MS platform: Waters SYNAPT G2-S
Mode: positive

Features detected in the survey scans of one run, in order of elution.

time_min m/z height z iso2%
4.42 224.928 4.0e2 - -
4.42 269.923 3.5e2 - -
4.42 170.990 3.3e2 - -
4.42 357.146 3.3e2 - -
4.42 258.926 3.2e2 - -
4.42 263.060 2.5e2 - -
4.42 394.863 2.1e2 - -
4.44 191.942 6.7e2 - -
4.44 202.896 3.5e2 - -
4.44 302.892 3.4e2 - -
4.44 240.926 2.9e2 - -
4.44 216.909 2.9e2 - -
4.44 192.976 2.8e2 - -
4.44 264.900 2.8e2 - -
4.44 393.210 2.3e2 - -
4.44 239.885 1.6e2 - -
4.46 218.913 7.0e2 - -
4.46 583.293 6.2e2 - -
4.46 258.944 6.0e2 - -
4.46 175.132 4.6e2 - -
4.46 327.074 4.3e2 - -
4.46 131.931 3.6e2 - -
4.46 927.744 2.7e2 - -
4.46 318.865 2.4e2 - -
4.47 250.939 9.5e2 - -
4.47 237.886 3.5e2 - -
4.47 193.978 3.0e2 - -
4.47 145.930 2.9e2 - -
4.47 239.958 2.7e2 - -
4.49 142.967 4.7e2 - -
4.49 217.102 3.8e2 - -
4.49 184.987 2.4e2 - -
4.49 298.041 2.1e2 - -
4.51 177.959 6.0e2 - -
4.51 314.927 2.9e2 - -
4.51 168.015 2.8e2 - -
4.51 237.937 2.6e2 - -
4.51 309.935 2.6e2 - -
4.51 234.910 2.3e2 - -
4.51 152.948 2.3e2 - -
